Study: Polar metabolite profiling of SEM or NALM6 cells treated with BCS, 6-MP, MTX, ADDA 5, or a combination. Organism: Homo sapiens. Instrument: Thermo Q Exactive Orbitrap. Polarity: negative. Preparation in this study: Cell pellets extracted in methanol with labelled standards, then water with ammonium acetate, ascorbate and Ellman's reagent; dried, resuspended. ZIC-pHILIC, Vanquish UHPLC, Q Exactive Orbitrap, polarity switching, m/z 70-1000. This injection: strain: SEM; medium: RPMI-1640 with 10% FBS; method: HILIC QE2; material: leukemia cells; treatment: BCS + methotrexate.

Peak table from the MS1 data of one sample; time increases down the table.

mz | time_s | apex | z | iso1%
248.969 | 587 | 1.6e5 | - | -
98.025 | 588 | 2.9e5 | - | -
140.967 | 588 | 2.2e5 | - | -
190.073 | 588 | 2.0e5 | - | -
166.056 | 588 | 1.9e5 | - | -
154.029 | 588 | 1.6e5 | - | -
263.041 | 590 | 3.1e5 | - | -
262.076 | 590 | 3.0e5 | 1 | 21
88.040 | 590 | 3.0e5 | - | -
300.049 | 590 | 2.9e5 | - | -
321.066 | 590 | 2.7e5 | 1 | 21
136.042 | 590 | 2.5e5 | - | -
135.946 | 590 | 1.8e5 | - | -
218.068 | 590 | 1.7e5 | - | -
95.980 | 590 | 1.7e5 | - | -
658.134 | 590 | 1.6e5 | - | -
686.124 | 591 | 8.6e5 | - | -
352.089 | 591 | 1.6e5 | - | -
339.959 | 591 | 1.4e6 | 1 | 13
137.042 | 591 | 1.3e6 | - | -
118.052 | 591 | 8.2e5 | - | -
151.052 | 591 | 4.4e5 | - | -
225.052 | 591 | 3.4e5 | - | -
144.031 | 591 | 2.7e5 | - | -
153.991 | 591 | 2.7e5 | - | -
116.984 | 591 | 2.2e5 | - | -
509.057 | 591 | 1.4e5 | - | -
327.047 | 593 | 9.2e5 | 1 | 18
181.063 | 593 | 5.2e5 | - | -
123.058 | 593 | 4.3e5 | - | -
525.037 | 593 | 3.7e5 | - | -
687.127 | 593 | 3.3e5 | 1 | 49
363.057 | 593 | 2.5e5 | - | -
163.053 | 593 | 2.4e5 | - | -
309.060 | 593 | 1.8e5 | - | -
105.998 | 593 | 1.5e5 | - | -
335.062 | 594 | 7.3e5 | - | -
251.024 | 594 | 6.2e5 | - | -
197.058 | 594 | 4.9e5 | - | -
114.021 | 594 | 4.7e5 | - | -
374.085 | 594 | 4.3e5 | - | -
150.045 | 594 | 3.9e5 | - | -
197.980 | 594 | 3.5e5 | - | -
179.047 | 594 | 3.2e5 | - | -
286.050 | 594 | 3.1e5 | - | -
260.071 | 594 | 2.2e5 | - | -
614.145 | 594 | 2.0e5 | 1 | 30
499.061 | 594 | 2.0e5 | - | -
160.009 | 594 | 1.9e5 | - | -
153.032 | 594 | 1.9e5 | - | -
569.013 | 594 | 1.8e5 | 1 | 23
200.987 | 594 | 1.8e5 | - | -
124.000 | 596 | 2.2e6 | 1 | 8
78.959 | 596 | 1.3e6 | - | -
247.094 | 596 | 7.9e5 | - | -
558.065 | 596 | 4.1e5 | - | -
108.005 | 596 | 3.4e5 | - | -
226.084 | 596 | 3.3e5 | - | -
154.998 | 596 | 2.7e5 | - | -
352.997 | 596 | 2.0e5 | - | -
197.997 | 596 | 2.0e5 | - | -
192.989 | 596 | 1.8e5 | - | -
165.068 | 596 | 1.7e5 | - | -
290.099 | 596 | 1.6e5 | - | -
390.105 | 596 | 1.5e5 | - | -
697.055 | 596 | 1.5e5 | - | -
169.063 | 596 | 1.5e5 | - | -
154.995 | 596 | 1.4e5 | - | -
259.057 | 597 | 6.5e5 | - | -
308.069 | 597 | 2.3e5 | - | -
199.983 | 597 | 1.7e6 | - | -
675.072 | 597 | 1.5e6 | 1 | 23
219.176 | 597 | 4.3e5 | - | -
154.052 | 597 | 4.2e5 | - | -
979.134 | 597 | 3.1e5 | - | -
151.995 | 597 | 3.0e5 | - | -
142.052 | 597 | 2.7e5 | - | -
212.057 | 597 | 2.6e5 | - | -
155.036 | 597 | 2.4e5 | - | -
354.073 | 597 | 2.2e5 | - | -
181.992 | 597 | 1.7e5 | - | -
198.986 | 597 | 1.6e5 | - | -
603.092 | 597 | 1.5e5 | - | -
232.083 | 597 | 1.5e5 | - | -
272.041 | 597 | 1.4e5 | - | -
566.980 | 598 | 2.8e5 | 1 | 31
343.020 | 598 | 1.9e6 | 1 | 5
291.083 | 598 | 1.3e6 | 1 | 10
319.031 | 598 | 6.8e5 | - | -
199.026 | 598 | 5.0e5 | - | -
121.031 | 598 | 4.0e5 | - | -
199.991 | 598 | 3.1e5 | - | -
341.045 | 598 | 2.5e5 | - | -
858.139 | 598 | 2.0e5 | - | -
137.026 | 598 | 1.9e5 | - | -
678.075 | 598 | 1.9e5 | - | -
336.070 | 598 | 1.8e5 | - | -
371.019 | 598 | 1.6e5 | - | -
334.126 | 598 | 1.6e5 | - | -
138.003 | 598 | 1.5e5 | - | -
354.994 | 598 | 1.5e5 | - | -
248.097 | 598 | 1.4e5 | - | -
275.041 | 600 | 1.8e6 | 1 | 10
193.063 | 600 | 5.0e5 | - | -
124.042 | 600 | 4.0e5 | - | -
126.021 | 600 | 4.0e5 | - | -
76.012 | 600 | 3.9e5 | - | -
196.062 | 600 | 3.1e5 | - | -
199.171 | 600 | 2.6e5 | - | -
137.037 | 600 | 2.4e5 | - | -
191.011 | 600 | 2.1e5 | - | -
546.099 | 600 | 1.5e5 | - | -
647.082 | 600 | 1.5e5 | 1 | 19
246.062 | 600 | 1.5e5 | - | -
341.026 | 601 | 1.5e5 | - | -
413.066 | 601 | 1.2e6 | - | -
213.982 | 601 | 4.2e5 | - | -
433.071 | 601 | 2.9e5 | - | -
446.034 | 601 | 2.2e5 | 1 | 16
172.063 | 601 | 2.1e5 | - | -
385.016 | 601 | 1.9e5 | - | -
216.052 | 601 | 1.5e5 | - | -
365.037 | 601 | 1.4e5 | - | -
492.077 | 601 | 1.4e5 | - | -
477.063 | 603 | 2.4e5 | - | -
365.084 | 603 | 5.6e5 | 1 | 14
136.042 | 603 | 4.0e5 | - | -
336.105 | 603 | 3.8e5 | 1 | 19
248.078 | 603 | 3.7e5 | - | -
458.040 | 603 | 3.3e5 | - | -
214.073 | 603 | 1.8e5 | - | -
116.037 | 603 | 1.6e5 | - | -
198.986 | 603 | 1.6e5 | - | -
259.022 | 604 | 1.5e5 | - | -
274.057 | 604 | 1.0e6 | 1 | 12
346.056 | 604 | 4.0e5 | - | -
337.056 | 604 | 3.7e5 | - | -
289.020 | 604 | 3.1e5 | - | -
213.002 | 604 | 2.6e5 | - | -
414.070 | 604 | 2.5e5 | - | -
160.042 | 604 | 2.5e5 | - | -
165.020 | 604 | 2.0e5 | - | -
447.991 | 604 | 1.9e5 | - | -
427.026 | 605 | 5.5e5 | 1 | 44
381.044 | 606 | 1.1e6 | 1 | 12
189.053 | 606 | 7.9e5 | - | -
229.036 | 606 | 2.4e5 | - | -
232.047 | 606 | 1.9e5 | - | -
529.084 | 606 | 1.7e5 | - | -
130.024 | 607 | 2.0e6 | - | -
311.062 | 607 | 1.6e5 | - | -
301.068 | 607 | 1.5e5 | - | -
71.014 | 609 | 2.0e6 | - | -
80.965 | 609 | 8.5e5 | - | -
457.056 | 609 | 6.5e5 | - | -
191.011 | 609 | 4.1e5 | - | -
313.044 | 609 | 3.2e5 | - | -
267.072 | 609 | 3.1e5 | - | -
364.069 | 609 | 2.8e5 | 1 | 36
323.028 | 609 | 2.4e5 | - | -
257.031 | 609 | 1.5e5 | - | -
128.000 | 610 | 4.4e5 | - | -
382.080 | 610 | 4.2e5 | - | -
243.026 | 610 | 1.9e5 | - | -
81.046 | 610 | 1.8e5 | - | -
93.035 | 610 | 1.7e5 | - | -
232.946 | 610 | 1.4e5 | - | -
365.054 | 612 | 5.6e5 | 1 | 17
318.094 | 612 | 5.0e5 | 1 | 10
447.090 | 612 | 2.4e5 | - | -
359.062 | 612 | 2.3e5 | 1 | 27
219.051 | 612 | 2.2e5 | - | -
156.014 | 612 | 2.0e5 | - | -
458.059 | 612 | 1.8e5 | - | -
115.041 | 612 | 1.6e5 | - | -
246.110 | 612 | 1.4e5 | - | -
339.057 | 613 | 8.0e5 | 1 | 10
129.015 | 613 | 4.6e5 | - | -
208.047 | 613 | 4.6e5 | - | -
481.039 | 613 | 3.4e5 | - | -
186.954 | 613 | 2.7e5 | - | -
100.988 | 613 | 2.2e5 | - | -
528.132 | 613 | 1.7e5 | - | -
346.046 | 613 | 1.5e5 | - | -
510.121 | 613 | 1.5e5 | 1 | 17
231.015 | 613 | 1.5e5 | - | -
398.058 | 614 | 1.3e5 | - | -
302.534 | 615 | 1.2e6 | 2 | 35
191.028 | 615 | 6.0e5 | - | -
386.065 | 615 | 5.9e5 | 1 | 28
129.025 | 615 | 5.6e5 | - | -
87.006 | 615 | 3.5e5 | - | -
138.987 | 615 | 2.8e5 | - | -
381.543 | 615 | 2.8e5 | - | -
191.032 | 615 | 2.8e5 | - | -
86.987 | 615 | 2.6e5 | - | -
586.993 | 615 | 2.5e5 | - | -
174.964 | 615 | 2.3e5 | - | -
229.987 | 615 | 2.2e5 | - | -
175.037 | 615 | 2.0e5 | - | -
260.992 | 615 | 1.9e5 | - | -
301.018 | 615 | 1.8e5 | - | -
564.964 | 615 | 1.7e5 | - | -
290.052 | 615 | 1.5e5 | - | -
383.066 | 615 | 1.4e5 | - | -
380.049 | 615 | 1.4e5 | - | -
348.046 | 615 | 1.4e5 | - | -
566.114 | 616 | 2.8e5 | - | -
147.035 | 616 | 1.7e6 | - | -
361.018 | 616 | 9.1e5 | 1 | 13
147.038 | 616 | 7.6e5 | - | -
429.059 | 616 | 6.2e5 | 1 | 16
613.142 | 616 | 5.0e5 | - | -
146.983 | 616 | 4.2e5 | - | -
128.981 | 616 | 3.6e5 | - | -
190.950 | 616 | 3.1e5 | - | -
426.007 | 616 | 2.1e5 | - | -
381.013 | 616 | 1.4e5 | - | -
429.953 | 616 | 1.4e5 | - | -
142.016 | 616 | 1.3e5 | - | -
341.073 | 617 | 1.4e6 | 1 | 15
88.012 | 617 | 1.8e6 | - | -
86.001 | 617 | 4.8e5 | - | -
218.031 | 617 | 4.6e5 | - | -
382.965 | 617 | 4.6e5 | 1 | 15
530.100 | 617 | 3.7e5 | - | -
168.992 | 617 | 3.6e5 | - | -
384.050 | 619 | 1.3e6 | - | -
428.949 | 619 | 4.9e5 | - | -
584.124 | 619 | 3.1e5 | 1 | 35
73.029 | 619 | 7.4e5 | - | -
89.013 | 619 | 3.7e5 | - | -
87.030 | 619 | 2.8e5 | - | -
755.079 | 619 | 2.6e5 | - | -
253.050 | 619 | 1.9e5 | - | -
299.038 | 619 | 1.9e5 | - | -
538.084 | 619 | 1.7e5 | - | -
263.017 | 619 | 1.7e5 | - | -
338.975 | 619 | 1.5e5 | - | -
183.972 | 620 | 1.5e6 | 1 | 9
131.000 | 620 | 1.3e6 | - | -
425.003 | 620 | 1.2e6 | - | -
443.014 | 620 | 9.4e5 | - | -
423.040 | 620 | 8.3e5 | - | -
441.050 | 620 | 6.2e5 | 1 | 17
617.032 | 620 | 5.9e5 | 1 | 27
281.028 | 620 | 5.2e5 | - | -
217.036 | 620 | 4.8e5 | - | -
86.033 | 620 | 4.2e5 | - | -
635.043 | 620 | 3.7e5 | 1 | 45
520.991 | 620 | 3.3e5 | 1 | 12
502.981 | 620 | 2.8e5 | - | -
375.068 | 620 | 2.5e5 | - | -
84.017 | 620 | 2.1e5 | - | -
602.135 | 620 | 2.0e5 | - | -
171.140 | 620 | 1.9e5 | - | -
216.020 | 620 | 1.8e5 | - | -
653.053 | 620 | 1.6e5 | - | -
319.048 | 620 | 1.6e5 | - | -
559.099 | 620 | 1.6e5 | - | -
193.036 | 620 | 1.4e5 | - | -
317.050 | 620 | 1.4e5 | - | -
295.031 | 620 | 1.4e5 | - | -
512.089 | 622 | 4.9e5 | - | -
343.029 | 622 | 4.4e5 | - | -
599.020 | 622 | 3.6e5 | 1 | 36
461.024 | 622 | 1.9e5 | - | -
539.001 | 622 | 1.6e5 | - | -
227.961 | 622 | 8.5e5 | 1 | 11
129.026 | 622 | 6.9e5 | - | -
465.088 | 622 | 4.9e5 | - | -
405.029 | 622 | 4.3e5 | - | -
361.040 | 622 | 3.9e5 | 1 | 36
251.017 | 622 | 3.4e5 | - | -
341.975 | 622 | 3.1e5 | - | -
181.063 | 622 | 2.8e5 | - | -
303.083 | 622 | 2.5e5 | - | -
558.097 | 622 | 2.1e5 | - | -
423.079 | 622 | 1.9e5 | - | -
162.042 | 622 | 1.8e5 | - | -
227.202 | 622 | 1.8e5 | - | -
557.112 | 622 | 1.5e5 | - | -
548.110 | 622 | 1.4e5 | - | -
385.052 | 623 | 2.7e5 | - | -
152.982 | 623 | 6.4e5 | - | -
217.017 | 623 | 4.6e5 | - | -
382.063 | 623 | 3.2e5 | - | -
276.987 | 623 | 3.0e5 | - | -
191.008 | 623 | 3.0e5 | - | -
113.007 | 623 | 2.2e5 | - | -
444.016 | 623 | 2.0e5 | - | -
284.268 | 623 | 1.7e5 | - | -
147.042 | 623 | 1.7e5 | - | -
576.107 | 623 | 1.6e5 | - | -
366.068 | 624 | 1.1e6 | - | -
368.009 | 625 | 5.2e5 | 1 | 20
193.063 | 625 | 3.8e5 | - | -
216.052 | 625 | 3.3e5 | - | -
163.052 | 625 | 2.7e5 | - | -
504.009 | 625 | 2.5e5 | - | -
539.068 | 625 | 2.4e5 | - | -
122.026 | 625 | 2.4e5 | - | -
95.980 | 625 | 2.1e5 | - | -
153.020 | 625 | 1.9e5 | - | -
174.013 | 625 | 1.8e5 | - | -
519.074 | 625 | 1.8e5 | 1 | 49
204.052 | 625 | 1.7e5 | - | -
615.017 | 626 | 2.0e5 | - | -
417.053 | 626 | 7.5e5 | 1 | 18
289.068 | 626 | 2.5e5 | - | -
536.986 | 626 | 1.5e5 | - | -
633.027 | 626 | 1.5e5 | - | -
320.063 | 627 | 1.9e6 | - | -
294.083 | 627 | 1.6e6 | 1 | 10
304.061 | 627 | 1.6e6 | 1 | 17
375.038 | 627 | 1.1e6 | 1 | 12
347.041 | 627 | 8.5e5 | - | -
338.073 | 627 | 8.1e5 | - | -
382.063 | 627 | 7.5e5 | - | -
364.991 | 627 | 7.4e5 | - | -
319.078 | 627 | 6.8e5 | 1 | 26
363.068 | 627 | 6.0e5 | - | -
393.049 | 627 | 5.9e5 | - | -
322.078 | 627 | 5.1e5 | - | -
426.938 | 627 | 4.7e5 | - | -
506.059 | 627 | 4.5e5 | - | -
337.089 | 627 | 3.9e5 | - | -
586.993 | 627 | 3.8e5 | - | -
332.063 | 627 | 3.6e5 | - | -
364.052 | 627 | 3.4e5 | - | -
374.042 | 627 | 3.3e5 | - | -
601.071 | 627 | 3.0e5 | - | -
275.088 | 627 | 2.7e5 | - | -
327.047 | 627 | 2.4e5 | - | -
248.078 | 627 | 2.1e5 | - | -
348.058 | 627 | 2.0e5 | - | -
301.068 | 627 | 2.0e5 | - | -
255.062 | 627 | 1.9e5 | - | -
449.105 | 627 | 1.9e5 | - | -
229.083 | 627 | 1.6e5 | - | -
349.041 | 627 | 1.5e5 | - | -
251.041 | 627 | 1.4e5 | - | -
331.031 | 627 | 1.4e5 | - | -
583.061 | 627 | 1.4e5 | - | -
229.987 | 628 | 1.9e6 | - | -
152.990 | 628 | 1.9e6 | - | -
276.073 | 628 | 1.2e6 | 1 | 8
276.987 | 628 | 9.5e5 | - | -
260.993 | 628 | 8.3e5 | - | -
602.987 | 628 | 8.1e5 | - | -
110.992 | 628 | 5.7e5 | - | -
155.001 | 628 | 5.4e5 | - | -
170.047 | 628 | 5.2e5 | - | -
145.063 | 628 | 4.8e5 | - | -
331.072 | 628 | 4.4e5 | - | -
304.068 | 628 | 4.2e5 | - | -
151.052 | 628 | 4.2e5 | - | -
261.073 | 628 | 4.0e5 | - | -
129.026 | 628 | 3.2e5 | - | -
230.067 | 628 | 3.1e5 | - | -
190.073 | 628 | 3.0e5 | - | -
273.073 | 628 | 3.0e5 | - | -
147.079 | 628 | 2.6e5 | - | -
292.067 | 628 | 2.6e5 | - | -
168.013 | 628 | 2.5e5 | - | -
234.062 | 628 | 2.4e5 | - | -
351.058 | 628 | 2.4e5 | - | -
275.013 | 628 | 2.4e5 | - | -
284.041 | 628 | 2.4e5 | - | -
317.063 | 628 | 2.3e5 | - | -
452.105 | 628 | 2.3e5 | - | -
318.047 | 628 | 2.1e5 | - | -
152.036 | 628 | 1.9e5 | - | -
116.037 | 628 | 1.8e5 | - | -
118.052 | 628 | 1.8e5 | - | -
179.047 | 628 | 1.8e5 | - | -
172.063 | 628 | 1.8e5 | - | -
228.052 | 628 | 1.8e5 | - | -
231.028 | 628 | 1.7e5 | - | -
240.052 | 628 | 1.6e5 | - | -
362.993 | 628 | 1.5e5 | - | -
376.089 | 628 | 1.5e5 | - | -
245.078 | 628 | 1.4e5 | - | -
528.084 | 628 | 1.3e5 | - | -
424.042 | 629 | 2.0e6 | - | -
399.042 | 629 | 9.4e5 | 1 | 17
440.998 | 629 | 7.3e5 | 1 | 15
140.037 | 629 | 4.6e5 | - | -
421.024 | 629 | 3.6e5 | - | -
520.004 | 629 | 2.5e5 | - | -
77.013 | 629 | 1.9e5 | - | -
518.975 | 629 | 1.5e5 | - | -
555.063 | 629 | 1.4e5 | - | -
631.011 | 630 | 1.6e5 | - | -
184.026 | 631 | 1.0e6 | - | -
76.012 | 631 | 6.9e5 | - | -
119.000 | 631 | 5.0e5 | - | -
189.022 | 631 | 4.8e5 | - | -
233.011 | 631 | 3.7e5 | - | -
260.041 | 631 | 2.3e5 | - | -
